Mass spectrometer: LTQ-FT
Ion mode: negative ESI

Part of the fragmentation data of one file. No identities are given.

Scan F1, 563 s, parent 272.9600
{"mz": [114.999, 158.974, 228.874], "intensity": [54, 999, 267]}

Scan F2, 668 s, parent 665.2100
{"mz": [221.097, 323.171, 340.956, 383.207, 442.319, 443.003, 485.199], "intensity": [48, 45, 230, 999, 31, 93, 290]}

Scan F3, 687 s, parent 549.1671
{"mz": [503.201], "intensity": [999]}

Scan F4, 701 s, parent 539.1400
{"mz": [377.150, 503.188], "intensity": [100, 999]}

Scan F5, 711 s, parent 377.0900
{"mz": [215.061, 341.123], "intensity": [72, 999]}

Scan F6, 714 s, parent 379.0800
{"mz": [216.938, 341.132, 343.234], "intensity": [87, 999, 110]}

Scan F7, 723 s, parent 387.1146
{"mz": [341.101], "intensity": [999]}

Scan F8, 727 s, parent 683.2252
{"mz": [341.125], "intensity": [999]}

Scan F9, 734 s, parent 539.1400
{"mz": [377.212, 503.254], "intensity": [91, 999]}

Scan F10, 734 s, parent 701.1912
{"mz": [503.077, 665.221], "intensity": [32, 999]}

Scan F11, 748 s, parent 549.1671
{"mz": [503.178], "intensity": [999]}

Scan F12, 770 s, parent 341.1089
{"mz": [100.932, 112.969, 118.889, 124.951, 143.006, 149.021, 160.937, 178.916], "intensity": [73, 166, 188, 36, 188, 53, 196, 999]}

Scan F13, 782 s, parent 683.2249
{"mz": [341.192], "intensity": [999]}

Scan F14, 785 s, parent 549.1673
{"mz": [503.202], "intensity": [999]}

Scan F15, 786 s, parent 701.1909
{"mz": [442.995, 503.121, 539.139, 665.327], "intensity": [30, 31, 32, 999]}

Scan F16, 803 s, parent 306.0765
{"mz": [127.990, 143.017, 159.955, 177.031, 179.085, 210.075, 254.164, 272.065, 288.109], "intensity": [102, 100, 126, 120, 94, 53, 965, 999, 617]}

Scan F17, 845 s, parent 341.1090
{"mz": [100.995, 113.014, 119.039, 130.951, 143.059, 148.920, 161.008, 178.870], "intensity": [100, 220, 119, 39, 185, 49, 124, 999]}

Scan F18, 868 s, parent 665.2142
{"mz": [221.154, 323.132, 341.173, 383.125, 442.966, 485.218], "intensity": [55, 57, 203, 999, 73, 302]}

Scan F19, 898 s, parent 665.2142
{"mz": [221.134, 323.090, 341.056, 383.120, 442.995, 485.273], "intensity": [64, 41, 282, 999, 141, 249]}

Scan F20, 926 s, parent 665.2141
{"mz": [221.065, 323.027, 341.039, 383.117, 442.873, 485.221, 503.040], "intensity": [43, 41, 260, 999, 130, 231, 32]}

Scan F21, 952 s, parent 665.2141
{"mz": [221.080, 323.087, 341.047, 383.128, 442.845, 485.101, 503.066], "intensity": [40, 57, 241, 999, 138, 236, 41]}

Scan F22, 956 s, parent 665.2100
{"mz": [221.062, 323.092, 341.002, 383.127, 442.854, 485.194, 502.893], "intensity": [47, 50, 247, 999, 137, 291, 35]}

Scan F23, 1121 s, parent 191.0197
{"mz": [110.902, 172.920], "intensity": [999, 198]}

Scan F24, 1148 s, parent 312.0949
{"mz": [133.968, 265.969], "intensity": [518, 999]}

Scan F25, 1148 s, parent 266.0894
{"mz": [134.004], "intensity": [999]}

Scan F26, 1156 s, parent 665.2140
{"mz": [221.086, 323.103, 341.008, 383.125, 442.897, 485.179, 503.119], "intensity": [45, 45, 211, 999, 161, 284, 32]}

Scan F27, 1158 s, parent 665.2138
{"mz": [221.186, 323.019, 341.067, 383.128, 442.990, 485.271, 503.184], "intensity": [72, 69, 222, 999, 153, 215, 32]}

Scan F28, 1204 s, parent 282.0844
{"mz": [133.037, 149.965], "intensity": [46, 999]}

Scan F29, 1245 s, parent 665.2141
{"mz": [221.088, 341.012, 383.122, 442.418, 443.092, 485.227], "intensity": [40, 245, 999, 54, 116, 316]}

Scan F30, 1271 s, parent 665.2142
{"mz": [220.994, 322.914, 341.065, 383.112, 442.976, 485.164, 503.162], "intensity": [55, 53, 230, 999, 145, 295, 35]}

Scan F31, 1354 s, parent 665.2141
{"mz": [221.127, 322.979, 341.086, 383.122, 443.124, 485.245, 503.091], "intensity": [37, 49, 229, 999, 127, 322, 38]}

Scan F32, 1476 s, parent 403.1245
{"mz": [150.988, 159.000, 161.051, 193.062, 271.036], "intensity": [49, 37, 611, 42, 999]}

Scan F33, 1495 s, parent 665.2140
{"mz": [221.075, 323.198, 341.012, 383.122, 442.978, 485.233], "intensity": [50, 52, 224, 999, 116, 227]}

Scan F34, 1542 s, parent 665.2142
{"mz": [221.140, 323.126, 340.992, 383.117, 442.986, 485.248], "intensity": [32, 34, 154, 999, 164, 232]}

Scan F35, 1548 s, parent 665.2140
{"mz": [221.090, 323.024, 340.913, 383.113, 442.829, 485.197], "intensity": [60, 57, 240, 999, 128, 246]}

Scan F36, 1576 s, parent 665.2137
{"mz": [221.087, 341.120, 383.121, 442.845, 485.223, 503.018, 514.359, 582.947, 646.857], "intensity": [98, 283, 999, 96, 256, 66, 48, 46, 39]}

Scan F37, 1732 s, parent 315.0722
{"mz": [107.990, 109.009, 120.876, 150.939, 151.948, 153.025, 162.927, 165.045, 225.017], "intensity": [38, 52, 33, 73, 342, 999, 80, 82, 52]}

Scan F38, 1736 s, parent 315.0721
{"mz": [107.849, 109.065, 150.975, 151.903, 153.011, 162.939, 164.963, 178.981, 181.091, 195.002, 207.049, 224.977], "intensity": [78, 42, 63, 320, 999, 47, 142, 32, 82, 36, 41, 76]}

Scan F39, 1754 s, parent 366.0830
{"mz": [159.955, 204.090], "intensity": [999, 465]}

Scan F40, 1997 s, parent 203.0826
{"mz": [116.053, 142.057, 159.040, 186.047], "intensity": [335, 147, 999, 81]}

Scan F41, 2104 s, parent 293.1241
{"mz": [100.995, 112.997, 118.933, 130.991, 143.071, 173.101], "intensity": [55, 67, 42, 999, 31, 63]}

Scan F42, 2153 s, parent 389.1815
{"mz": [143.017, 147.091, 178.967, 209.039, 225.219, 227.145], "intensity": [52, 275, 45, 999, 37, 167]}

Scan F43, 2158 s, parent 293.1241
{"mz": [101.018, 112.901, 118.966, 130.975, 143.024, 173.081], "intensity": [73, 88, 60, 999, 39, 112]}

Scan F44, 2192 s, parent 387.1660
{"mz": [163.041, 225.146, 341.193, 369.194], "intensity": [999, 73, 100, 304]}

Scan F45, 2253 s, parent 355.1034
{"mz": [134.084, 192.985], "intensity": [33, 999]}

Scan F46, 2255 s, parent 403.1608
{"mz": [118.963, 142.956, 148.908, 160.937, 179.098, 223.105, 359.162], "intensity": [38, 125, 35, 35, 762, 999, 503]}

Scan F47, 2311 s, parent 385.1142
{"mz": [208.127, 222.985], "intensity": [53, 999]}

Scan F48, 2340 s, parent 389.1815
{"mz": [147.052, 165.114, 178.993, 209.067, 227.248, 371.326], "intensity": [241, 33, 72, 999, 48, 42]}

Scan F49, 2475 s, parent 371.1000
{"mz": [231.036, 249.080, 353.153], "intensity": [60, 999, 43]}

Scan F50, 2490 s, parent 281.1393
{"mz": [123.038, 171.162, 189.036, 201.075, 207.179, 219.032, 237.181], "intensity": [63, 121, 39, 50, 57, 99, 999]}

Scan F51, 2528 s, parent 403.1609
{"mz": [178.969, 223.090, 241.139, 385.284], "intensity": [232, 999, 30, 46]}

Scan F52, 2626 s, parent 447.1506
{"mz": [153.077, 249.076, 267.108, 385.194, 403.237, 429.302], "intensity": [57, 472, 461, 54, 999, 73]}

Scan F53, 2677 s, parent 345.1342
{"mz": [185.117, 257.093, 301.139], "intensity": [37, 999, 233]}

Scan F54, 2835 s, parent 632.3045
{"mz": [424.510, 460.253, 460.916, 521.485, 528.364, 551.572, 601.273, 602.067, 623.413], "intensity": [38, 56, 46, 50, 57, 999, 328, 85, 34]}

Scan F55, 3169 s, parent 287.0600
{"mz": [201.067, 243.075, 259.151, 269.090], "intensity": [33, 186, 999, 107]}

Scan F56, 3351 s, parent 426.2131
{"mz": [338.315, 380.172], "intensity": [57, 999]}

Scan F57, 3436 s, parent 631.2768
{"mz": [476.210, 508.260, 537.335, 555.318, 581.338, 599.283, 613.363], "intensity": [70, 397, 89, 242, 57, 999, 82]}

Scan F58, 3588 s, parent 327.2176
{"mz": [183.060, 195.106, 211.177, 239.304, 251.161, 269.238, 273.239, 291.235, 307.246, 309.359], "intensity": [460, 131, 961, 30, 136, 235, 51, 999, 33, 542]}

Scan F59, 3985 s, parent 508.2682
{"mz": [293.268, 490.265], "intensity": [999, 347]}

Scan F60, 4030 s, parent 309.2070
{"mz": [171.032, 233.204, 237.185, 251.258, 291.283], "intensity": [344, 32, 44, 177, 999]}
